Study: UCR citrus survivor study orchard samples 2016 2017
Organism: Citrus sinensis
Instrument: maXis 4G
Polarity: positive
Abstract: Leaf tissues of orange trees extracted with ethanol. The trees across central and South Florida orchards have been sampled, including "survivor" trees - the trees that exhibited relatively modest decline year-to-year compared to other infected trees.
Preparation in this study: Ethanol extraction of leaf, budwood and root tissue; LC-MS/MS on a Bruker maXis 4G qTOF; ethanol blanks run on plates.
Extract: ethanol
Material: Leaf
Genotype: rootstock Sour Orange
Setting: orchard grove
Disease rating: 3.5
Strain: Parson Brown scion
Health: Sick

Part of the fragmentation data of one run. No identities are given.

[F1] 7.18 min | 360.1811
[125.0188,9]
[130.9988,9]
[131.0496,11]
[132.0445,15]
[135.1165,8]
[145.1028,10]
[156.0370,22]
[158.9983,8]
[164.0703,17]
[177.0438,9]
[194.9442,11]
[200.0461,10]
[234.0783,8]
[236.1137,17]
[237.0648,10]
[260.1280,12]
[260.9095,10]
[270.1256,9]
[279.0304,9]
[279.1508,34]
[287.0495,11]
[304.3472,10]
[308.9230,12]
[315.3811,15]
[316.3842,13]
[317.8748,12]
[322.7708,8]
[330.3814,9]
[330.8903,14]
[336.1726,8]
[338.8644,9]
[339.2211,15]
[342.0401,10]
[350.1484,9]
[354.9105,8]
[360.1776,100]

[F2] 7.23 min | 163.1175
[81.0721,1]
[93.0544,1]
[106.0642,2]
[113.0537,1]
[120.0427,2]
[120.0790,2]
[121.0883,4]
[122.0653,1]
[127.0710,2]
[134.0954,2]
[135.0845,3]
[136.0898,1]
[141.0418,1]
[141.0869,11]
[148.0752,5]
[149.1030,7]
[149.1199,9]
[150.1261,2]
[163.1176,100]

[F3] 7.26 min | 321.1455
[84.9618,5]
[118.0635,4]
[119.0712,4]
[133.0978,5]
[136.9211,6]
[148.0720,8]
[148.1101,7]
[149.1246,6]
[162.1415,5]
[176.1055,21]
[177.0731,5]
[193.1039,4]
[195.0530,8]
[198.9589,4]
[202.0652,5]
[209.0977,6]
[224.1297,5]
[224.9305,4]
[236.9150,4]
[237.1041,18]
[247.7821,4]
[253.1284,7]
[265.1709,5]
[273.0750,5]
[276.9235,5]
[277.1085,4]
[281.0872,7]
[281.1275,8]
[281.1637,71]
[283.0812,6]
[288.8880,6]
[295.2399,5]
[296.1909,10]
[297.1936,5]
[319.1920,9]
[321.1422,100]

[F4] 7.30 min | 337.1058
[123.0849,9]
[133.1037,9]
[135.9415,12]
[138.0632,8]
[143.0856,9]
[144.0924,9]
[149.1276,12]
[161.0980,14]
[161.1317,18]
[177.0475,9]
[180.0929,8]
[185.1290,8]
[187.1593,11]
[195.0527,16]
[201.1568,8]
[209.1357,9]
[252.1390,11]
[264.1227,16]
[277.1447,9]
[286.0941,11]
[290.8886,13]
[295.1559,9]
[305.6715,12]
[310.1055,9]
[314.3689,10]
[314.8120,12]
[315.1802,8]
[317.0012,9]
[323.6747,24]
[324.1945,22]
[327.9059,15]
[328.6517,9]
[332.9040,9]
[333.1548,9]
[335.2106,12]
[337.1045,100]

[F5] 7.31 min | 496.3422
[125.0005,27]
[143.0879,13]
[184.0732,85]
[230.0835,10]
[236.1515,32]
[265.0811,15]
[284.2094,11]
[302.9002,12]
[307.8872,11]
[319.3361,11]
[327.8142,12]
[354.1218,11]
[354.8369,10]
[359.8800,12]
[364.8399,10]
[383.1732,15]
[404.1536,10]
[413.3389,12]
[422.1928,12]
[425.1043,12]
[425.4843,11]
[429.8728,12]
[436.1258,11]
[448.2843,10]
[457.1747,10]
[458.1806,11]
[460.3483,14]
[467.0636,10]
[474.0040,16]
[476.2283,24]
[478.3259,10]
[480.9735,13]
[493.1651,24]
[493.3813,13]
[494.2285,32]
[496.3358,100]

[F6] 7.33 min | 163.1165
[105.0498,12]
[107.0848,10]
[120.0779,7]
[131.0040,10]
[133.9767,11]
[134.0923,8]
[135.0886,10]
[140.0314,7]
[141.0883,29]
[142.9832,8]
[144.0623,6]
[148.0694,12]
[149.1217,30]
[163.1187,100]

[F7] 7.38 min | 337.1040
[98.9729,8]
[109.0993,13]
[149.1311,8]
[169.0898,8]
[171.1197,9]
[215.0720,12]
[225.1012,8]
[230.8411,7]
[235.1217,8]
[244.0945,7]
[244.1564,9]
[247.0865,7]
[253.0874,11]
[254.8697,8]
[267.1227,8]
[269.1945,7]
[271.0667,8]
[273.1521,8]
[281.2715,9]
[282.0804,8]
[292.8984,8]
[295.9318,13]
[303.6728,8]
[306.0745,10]
[307.0919,9]
[307.9014,12]
[314.1839,11]
[314.6812,9]
[315.1764,8]
[318.9547,9]
[323.1573,8]
[323.6922,20]
[326.1669,11]
[330.9903,8]
[335.0927,10]
[337.1053,100]

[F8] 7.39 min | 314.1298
[98.9785,3]
[109.0971,3]
[133.1022,4]
[134.0546,2]
[143.0026,4]
[149.0568,15]
[179.0714,3]
[182.0674,4]
[187.0431,2]
[193.0803,3]
[203.1440,3]
[206.0567,3]
[208.0825,3]
[219.1057,2]
[220.0867,5]
[222.0532,3]
[222.1087,4]
[238.1160,3]
[250.9475,3]
[266.9080,4]
[269.9238,3]
[270.9201,6]
[271.0831,2]
[273.9282,4]
[277.2071,2]
[278.9405,2]
[281.0985,3]
[281.3102,3]
[293.7613,2]
[294.1817,3]
[299.9168,3]
[301.1092,2]
[303.2303,3]
[305.2102,4]
[310.0237,3]
[314.1304,100]

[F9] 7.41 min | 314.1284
[84.0898,3]
[94.0697,5]
[142.0563,3]
[149.0589,30]
[150.0578,3]
[155.0610,4]
[167.0804,5]
[171.0813,2]
[182.0808,3]
[189.0573,4]
[195.0556,4]
[201.0019,4]
[209.1354,4]
[211.0916,5]
[220.0906,4]
[234.0898,4]
[236.0742,3]
[237.0930,3]
[250.9387,3]
[252.0770,4]
[257.0537,3]
[262.9888,6]
[271.9981,3]
[275.9038,4]
[283.0980,4]
[286.1339,8]
[286.1762,3]
[290.9021,3]
[291.8997,3]
[295.0953,3]
[297.0444,3]
[297.9217,4]
[304.1053,4]
[312.2518,3]
[312.3687,4]
[314.1300,100]

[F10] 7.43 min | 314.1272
[95.0857,6]
[106.0355,7]
[134.0603,8]
[149.0376,6]
[149.0580,24]
[152.0853,5]
[177.1224,8]
[179.0275,6]
[182.1497,6]
[195.0522,5]
[196.0759,5]
[211.0859,6]
[212.1392,5]
[212.2023,4]
[227.8955,4]
[231.0537,8]
[242.0627,5]
[252.9511,5]
[256.0626,5]
[260.9175,10]
[266.9118,4]
[267.9043,9]
[275.9000,9]
[276.9740,6]
[279.2325,8]
[284.1537,6]
[289.9405,4]
[293.0247,7]
[294.2138,6]
[294.8814,4]
[294.9196,6]
[301.3051,5]
[306.9299,8]
[308.9720,12]
[312.3161,6]
[314.1311,100]

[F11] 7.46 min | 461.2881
[84.0456,15]
[131.0870,16]
[145.1023,18]
[171.0817,13]
[183.0410,14]
[187.0699,12]
[200.9720,11]
[220.9485,14]
[223.1504,11]
[230.9410,13]
[239.1808,12]
[257.2330,22]
[261.0086,13]
[273.1495,14]
[289.1473,15]
[327.2295,24]
[335.2584,50]
[336.2603,16]
[337.1731,14]
[355.2289,100]
[356.2304,20]
[364.8646,14]
[367.1888,17]
[373.2331,19]
[373.3657,12]
[385.8225,12]
[401.1772,17]
[401.2368,20]
[408.8474,16]
[417.2152,12]
[419.1767,26]
[420.2490,12]
[428.6796,15]
[439.7258,14]
[442.1748,14]
[459.2039,28]

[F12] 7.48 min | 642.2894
[170.9672,1]
[224.1186,1]
[243.0815,1]
[296.1242,1]
[301.7547,1]
[324.0739,1]
[373.1483,1]
[437.1706,1]
[437.8661,1]
[450.1876,2]
[455.1477,1]
[463.1973,1]
[464.1860,3]
[465.1884,1]
[482.1477,1]
[482.6673,1]
[493.1990,2]
[528.2264,4]
[528.8836,1]
[529.2219,1]
[536.9755,1]
[540.2270,1]
[541.2193,1]
[542.2328,13]
[543.2332,3]
[543.7904,1]
[544.2391,2]
[553.7836,1]
[565.7751,1]
[568.2430,6]
[569.2591,3]
[579.7491,1]
[586.2379,1]
[594.5174,1]
[603.9017,1]
[642.2872,100]

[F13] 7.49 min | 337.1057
[83.0858,5]
[133.0099,6]
[137.1120,7]
[201.0256,8]
[202.0726,8]
[203.0341,6]
[206.8864,6]
[221.0432,6]
[230.9249,7]
[234.9096,8]
[237.0934,8]
[241.0854,6]
[245.1518,5]
[276.1367,6]
[278.8683,6]
[280.1298,6]
[280.2628,9]
[282.0962,6]
[290.8942,7]
[291.0444,10]
[294.8988,7]
[300.9178,6]
[301.0125,6]
[306.8963,9]
[307.1485,9]
[308.8971,6]
[310.0832,6]
[312.9279,11]
[313.9315,8]
[314.3742,7]
[324.0252,7]
[330.9185,6]
[333.0719,10]
[335.1347,11]
[335.2541,9]
[337.1038,100]

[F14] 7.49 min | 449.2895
[135.0914,4]
[177.1127,5]
[208.0979,3]
[262.9171,4]
[274.8984,5]
[285.0740,3]
[286.9421,3]
[336.9380,4]
[349.1721,4]
[349.1998,4]
[350.1772,5]
[354.7763,4]
[363.1143,3]
[365.8416,5]
[374.3635,4]
[375.1693,5]
[382.8335,6]
[387.0496,4]
[391.9852,4]
[393.8298,3]
[394.9229,5]
[401.1685,6]
[403.1961,3]
[407.8733,3]
[411.6892,4]
[413.8522,3]
[415.0104,7]
[417.1719,4]
[419.1792,10]
[420.2021,5]
[437.1788,16]
[442.1792,5]
[444.1968,6]
[446.8495,4]
[447.1546,3]
[449.2896,100]

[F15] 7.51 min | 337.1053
[83.0864,8]
[116.0777,5]
[145.1001,10]
[147.1169,7]
[150.0806,6]
[161.1373,4]
[166.0776,7]
[167.1486,8]
[173.0813,8]
[189.7901,8]
[207.0740,7]
[224.8471,10]
[227.0583,5]
[234.1405,8]
[240.9978,7]
[256.9012,5]
[258.8865,5]
[259.0973,6]
[263.2434,7]
[264.2366,5]
[268.0540,6]
[281.9006,8]
[293.1313,8]
[294.9221,5]
[294.9613,8]
[306.9044,9]
[307.0721,7]
[308.9056,5]
[314.8982,8]
[315.1188,8]
[315.6949,16]
[317.0897,7]
[318.2423,9]
[328.8980,8]
[335.2283,15]
[337.1034,100]

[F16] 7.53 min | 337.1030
[90.9741,4]
[101.9483,8]
[107.0828,10]
[147.1136,10]
[159.1160,8]
[216.8669,9]
[239.8789,12]
[258.9074,9]
[259.1480,11]
[269.0142,9]
[272.9146,4]
[272.9438,9]
[278.9160,12]
[279.9082,7]
[280.1636,7]
[292.8718,10]
[293.0792,10]
[294.9203,9]
[296.8537,7]
[296.9088,8]
[299.2558,7]
[303.0897,8]
[306.9193,6]
[308.0804,7]
[308.9019,12]
[310.9105,15]
[314.6830,8]
[317.9529,7]
[318.9170,7]
[328.6931,9]
[335.1248,9]
[335.2182,15]
[337.1057,100]

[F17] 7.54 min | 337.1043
[121.0984,9]
[151.1500,8]
[160.9894,6]
[167.0446,8]
[175.1304,8]
[177.1030,5]
[191.1022,7]
[200.0958,7]
[227.0600,7]
[240.8722,7]
[248.9351,5]
[254.1269,9]
[263.1826,6]
[270.2566,9]
[288.9052,7]
[290.9006,8]
[291.8821,7]
[293.1264,5]
[295.8959,8]
[296.9168,5]
[300.9961,14]
[307.1406,8]
[308.9143,6]
[309.9053,10]
[310.9043,8]
[313.8513,7]
[317.1465,11]
[317.1991,5]
[321.1493,7]
[321.2468,5]
[326.6589,5]
[330.9245,7]
[331.2252,11]
[332.1600,7]
[333.8450,6]
[337.1044,100]

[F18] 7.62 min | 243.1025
[85.0990,9]
[100.9683,14]
[128.0479,9]
[131.0478,39]
[149.1899,16]
[155.0823,14]
[161.0614,11]
[163.1459,12]
[173.0543,10]
[174.9005,17]
[185.0218,10]
[187.0241,13]
[189.0541,48]
[190.0521,12]
[192.1108,19]
[196.9545,21]
[197.0524,11]
[199.1011,14]
[199.9007,6]
[201.0570,21]
[201.9899,11]
[202.0598,11]
[202.8281,12]
[203.0726,9]
[213.0372,27]
[222.1474,18]
[229.0824,19]
[233.9522,12]
[239.8073,8]
[243.1009,100]

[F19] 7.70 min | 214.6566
[126.0802,5]
[140.0964,40]
[141.9889,8]
[143.9958,9]
[149.0723,6]
[150.0647,7]
[150.1284,5]
[157.0820,5]
[161.0359,5]
[164.0938,11]
[173.0821,6]
[174.9678,5]
[179.0527,5]
[179.1097,21]
[182.0133,8]
[184.0520,5]
[187.1323,5]
[191.0719,8]
[193.0580,17]
[193.1265,100]
[199.8763,5]
[200.1384,12]

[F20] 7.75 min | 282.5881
[135.9766,4]
[159.0396,4]
[168.0462,7]
[184.0852,4]
[186.0551,6]
[238.9160,3]
[253.0348,3]
[262.0725,24]
[262.2944,4]
[271.0795,100]
[280.0839,41]
[280.7808,5]

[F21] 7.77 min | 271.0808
[138.0024,6]
[150.0328,7]
[165.0665,5]
[181.0658,8]
[182.0785,6]
[183.0869,6]
[185.0441,6]
[187.0402,5]
[196.1356,4]
[197.0938,6]
[199.0380,5]
[202.9991,7]
[205.8707,5]
[209.0562,7]
[210.9008,5]
[211.0732,16]
[222.9718,6]
[223.0513,4]
[225.0965,7]
[232.9176,5]
[234.9296,6]
[248.9024,4]
[250.9521,5]
[251.0646,4]
[256.0112,4]
[258.0866,5]
[262.0744,29]
[263.0701,6]
[263.9552,5]
[264.0678,7]
[265.0471,6]
[271.0784,100]

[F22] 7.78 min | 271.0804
[105.0298,6]
[159.0435,6]
[177.0501,9]
[183.0845,6]
[184.9923,6]
[186.0634,6]
[189.0531,11]
[193.0403,5]
[193.9473,10]
[194.9977,5]
[196.9950,5]
[197.1012,5]
[200.0821,5]
[202.0853,5]
[209.0096,5]
[209.0496,5]
[210.0666,22]
[212.0833,5]
[216.0134,5]
[224.0153,6]
[225.0272,5]
[225.0884,8]
[230.0645,5]
[231.1165,6]
[235.0271,6]
[240.9413,5]
[253.0851,8]
[253.9057,6]
[258.0532,9]
[261.8146,10]
[262.0764,24]
[262.7415,7]
[263.1035,7]
[269.0565,9]
[271.0795,100]

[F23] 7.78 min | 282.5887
[167.0877,3]
[168.0463,6]
[182.0747,4]
[189.0539,10]
[202.9563,5]
[210.0693,13]
[211.0730,5]
[223.0322,4]
[225.0891,5]
[243.0966,4]
[262.0757,45]
[263.0796,4]
[264.0659,3]
[264.0920,3]
[271.0807,100]
[272.0802,6]
[274.0657,4]
[275.0642,3]
[280.0867,54]

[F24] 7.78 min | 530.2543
[131.0470,19]
[159.0416,7]
[187.0404,6]
[189.0538,100]
[190.0593,13]
[199.0316,6]
[203.0714,31]
[215.0664,6]
[216.0719,4]
[217.0845,8]
[229.0818,7]
[255.1030,15]
[256.0961,3]
[269.1170,6]
[271.0879,4]
[273.0777,4]
[281.1182,4]
[283.1324,28]
[284.1370,5]
[309.1430,4]
[363.0883,7]
[364.0914,5]
[365.0751,4]
[377.1009,11]
[419.1809,5]
[423.7129,4]
[449.7482,5]
[452.1830,4]
[485.1956,92]
[486.2033,26]
[487.1999,4]
[490.8567,4]
[504.1611,5]
[504.1922,5]
[505.1841,7]
[528.2121,5]

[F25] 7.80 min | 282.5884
[107.0843,4]
[155.0863,7]
[165.0370,3]
[165.0656,5]
[177.0506,5]
[189.0501,4]
[197.0929,3]
[210.0673,18]
[225.0873,6]
[262.0745,52]
[262.1357,5]
[263.0797,4]
[265.0663,3]
[266.3341,5]
[271.0806,100]
[271.2308,3]
[271.3084,4]
[272.0872,8]
[280.0869,35]
[280.2604,3]
[281.0827,8]

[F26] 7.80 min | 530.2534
[131.0485,6]
[159.0417,5]
[189.0538,92]
[190.0578,5]
[201.0571,4]
[203.0706,22]
[229.0839,8]
[231.1006,3]
[255.1038,12]
[283.1309,20]
[284.1302,3]
[295.1339,4]
[310.1397,3]
[365.2558,3]
[377.1034,10]
[420.1412,5]
[426.1792,5]
[432.8357,3]
[478.8206,4]
[485.1454,7]
[485.1966,100]
[486.1476,6]
[486.2014,32]
[487.2017,7]
[491.2787,4]
[499.2744,3]
[528.1668,3]
[528.2176,5]

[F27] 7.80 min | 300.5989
[157.0722,5]
[159.0391,5]
[165.0766,7]
[166.0727,6]
[168.0432,16]
[169.0819,5]
[177.0485,10]
[182.0713,29]
[183.0762,10]
[196.0289,5]
[203.0590,6]
[207.0153,6]
[210.0691,11]
[210.8970,9]
[211.0733,10]
[213.0313,5]
[215.2323,4]
[225.0906,12]
[226.0840,5]
[241.0900,6]
[258.0422,6]
[262.0729,25]
[262.2983,5]
[263.0553,5]
[270.1441,5]
[271.0811,35]
[271.2913,5]
[273.0329,5]
[275.9257,6]
[276.1792,5]
[280.0841,55]
[281.0801,6]
[283.0298,5]
[284.9864,5]
[287.0965,14]
[289.0930,100]

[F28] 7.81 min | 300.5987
[97.8949,3]
[122.1134,5]
[152.0226,4]
[168.0408,6]
[197.0947,3]
[215.1666,6]
[225.0948,5]
[232.0142,4]
[259.0249,3]
[259.0599,4]
[262.0760,29]
[264.1080,3]
[265.0605,5]
[268.7122,4]
[271.0822,42]
[271.7723,3]
[274.0712,4]
[276.0753,3]
[276.1073,3]
[276.9411,13]
[277.0537,3]
[280.0869,35]
[280.3361,4]
[281.0879,3]
[283.2725,3]
[287.0844,7]
[288.0693,4]
[289.0899,100]
[289.1597,3]
[290.0963,8]
[290.1937,4]
[291.8011,3]
[292.0964,4]

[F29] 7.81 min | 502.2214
[131.0496,22]
[187.0465,5]
[189.0548,84]
[190.0632,10]
[199.0377,6]
[203.0709,37]
[204.0743,5]
[215.0719,5]
[217.0820,5]
[229.0879,7]
[230.0882,3]
[252.8060,4]
[255.1023,13]
[262.0769,7]
[265.0820,61]
[269.1183,7]
[271.0832,10]
[280.0893,8]
[283.1326,21]
[284.1422,6]
[317.0653,3]
[337.8432,3]
[378.1117,4]
[383.1317,4]
[385.1326,3]
[391.1202,6]
[392.1238,5]
[485.1974,100]
[486.1977,28]
[487.2054,9]

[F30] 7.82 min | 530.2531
[119.0399,4]
[131.0508,13]
[170.0741,6]
[172.9544,4]
[189.0543,64]
[192.1202,6]
[203.0682,21]
[217.0695,5]
[217.0893,8]
[229.0323,6]
[245.1131,5]
[255.1023,14]
[256.1008,6]
[281.1028,5]
[283.1284,27]
[284.1329,8]
[288.0994,4]
[289.0160,4]
[301.1364,6]
[303.2423,4]
[309.1472,6]
[329.9066,5]
[393.0537,5]
[397.8611,4]
[426.1485,4]
[433.9268,5]
[442.4124,4]
[482.1776,6]
[485.1135,6]
[485.1965,100]
[486.1946,24]
[487.1978,11]
[508.8247,4]
[527.3121,5]
[528.1660,11]
[530.2478,7]

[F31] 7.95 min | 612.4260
[87.0463,3]
[107.0850,4]
[121.0989,3]
[122.1080,3]
[125.0653,3]
[145.0998,3]
[149.1360,3]
[156.9803,3]
[159.1226,7]
[163.1096,3]
[163.1665,3]
[177.0438,3]
[180.0990,3]
[184.0742,3]
[185.1316,4]
[203.1805,3]
[207.1389,2]
[213.1596,3]
[213.1772,3]
[215.1428,3]
[243.0602,4]
[256.9808,3]
[293.1183,3]
[293.2238,4]
[295.2402,4]
[311.1801,2]
[366.1381,3]
[379.2626,2]
[497.1857,3]
[509.3017,2]
[535.3796,3]
[549.1923,3]
[570.2075,3]
[581.0532,3]
[596.8775,3]
[612.4274,100]

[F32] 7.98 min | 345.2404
[81.0316,81]
[81.0692,4]
[93.0712,3]
[95.0867,5]
[125.0567,90]
[126.0639,5]
[133.0924,3]
[143.0670,14]
[147.1171,4]
[163.1485,13]
[177.0447,4]
[183.0982,12]
[195.0567,5]
[203.1801,8]
[243.1716,100]
[244.1761,7]
[261.1839,9]
[293.1478,4]
[345.2416,97]

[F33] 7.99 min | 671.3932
[81.0316,5]
[125.0572,6]
[163.1480,5]
[203.1798,5]
[243.1717,12]
[244.1748,3]
[345.2406,48]
[346.2438,20]
[349.1412,100]
[350.1448,14]
[355.1411,3]
[485.1845,9]

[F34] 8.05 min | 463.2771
[81.0689,13]
[93.0683,9]
[95.0849,15]
[127.0125,7]
[154.9444,6]
[163.1460,10]
[177.0400,13]
[177.0564,12]
[183.0367,9]
[195.0615,10]
[196.0656,9]
[201.0490,15]
[202.0661,9]
[205.1164,7]
[209.9172,6]
[234.0195,6]
[243.7939,8]
[265.1716,7]
[273.2532,6]
[277.1551,10]
[277.2084,7]
[291.0269,8]
[328.8281,8]
[337.2728,100]
[338.2753,27]
[339.2599,7]
[343.1855,13]
[370.8746,7]
[379.2158,20]
[381.2144,6]
[389.2848,7]
[415.1737,6]
[421.6642,6]
[433.1925,10]
[451.2063,10]
[461.3154,7]

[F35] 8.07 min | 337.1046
[81.0710,5]
[133.0658,5]
[152.1067,6]
[164.1474,9]
[169.0363,11]
[200.9853,8]
[211.0241,7]
[213.0537,6]
[215.8948,9]
[227.0909,8]
[231.9473,8]
[243.0925,9]
[267.9240,13]
[274.8814,6]
[278.1119,6]
[289.0535,7]
[290.9001,9]
[292.8996,8]
[293.0083,5]
[297.0914,7]
[303.1812,12]
[308.0835,5]
[308.9129,7]
[309.0184,9]
[312.0920,7]
[314.9289,5]
[316.6942,13]
[319.9929,6]
[326.1025,10]
[326.2030,13]
[326.9134,9]
[330.9396,6]
[335.1063,7]
[335.2187,8]
[335.3056,10]
[337.1019,100]

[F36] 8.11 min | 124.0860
[84.9585,19]
[115.9647,5]
[124.0873,100]

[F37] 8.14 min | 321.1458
[98.9847,23]
[114.9517,5]
[131.0841,4]
[173.1318,7]
[175.0448,7]
[190.0838,7]
[195.0618,9]
[224.1226,5]
[232.9415,7]
[241.9360,11]
[252.0812,7]
[254.0826,7]
[269.9260,7]
[281.8484,7]
[287.1879,9]
[288.0645,3]
[288.1150,6]
[292.1237,5]
[300.1394,5]
[302.2247,3]
[303.0589,5]
[305.0663,4]
[307.1949,4]
[308.7958,3]
[310.8306,4]
[317.1451,7]
[319.2170,9]
[321.1477,100]

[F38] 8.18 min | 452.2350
[97.0258,6]
[121.0293,6]
[133.0872,6]
[145.0959,7]
[146.0611,7]
[178.7918,8]
[197.0128,6]
[211.1337,6]
[213.0113,6]
[223.0614,7]
[243.0670,6]
[247.9890,11]
[250.0832,6]
[267.0905,9]
[275.1473,8]
[277.1998,6]
[285.1022,46]
[286.1039,8]
[297.0568,8]
[297.8788,7]
[303.1098,12]
[303.1518,7]
[311.7981,7]
[322.3912,7]
[324.1143,19]
[333.1163,10]
[359.2595,8]
[382.8615,11]
[383.2502,6]
[383.6900,6]
[388.9135,13]
[409.3344,7]
[417.0276,6]
[422.4164,7]
[425.1438,7]
[452.2366,100]

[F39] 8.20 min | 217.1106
[105.0247,11]
[132.9978,9]
[133.9336,9]
[145.9979,10]
[151.0064,7]
[155.0835,6]
[161.0367,18]
[163.1059,9]
[169.0157,8]
[179.0782,9]
[185.0864,11]
[189.0598,8]
[190.0730,8]
[191.1599,8]
[194.1015,17]
[196.9978,7]
[201.0909,7]
[203.1022,100]
[204.2402,7]
[206.1082,7]
[209.0549,7]
[211.0062,9]
[212.1076,55]
[215.1070,35]

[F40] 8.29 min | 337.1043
[80.9469,6]
[98.9761,9]
[148.0703,5]
[165.1593,8]
[170.1631,13]
[177.0515,6]
[185.0508,11]
[192.9267,7]
[209.0905,12]
[219.0657,7]
[261.8200,6]
[265.8516,5]
[285.1856,7]
[287.0801,6]
[287.9302,12]
[288.9004,5]
[289.2252,12]
[290.9037,10]
[291.2712,9]
[303.0974,9]
[308.0886,9]
[308.9039,8]
[310.0647,5]
[315.8902,9]
[318.8437,7]
[318.9157,12]
[322.0848,9]
[324.0255,8]
[324.1179,9]
[326.9193,5]
[327.0854,9]
[328.9095,7]
[333.8830,6]
[335.1906,7]
[335.3091,6]
[337.1025,100]
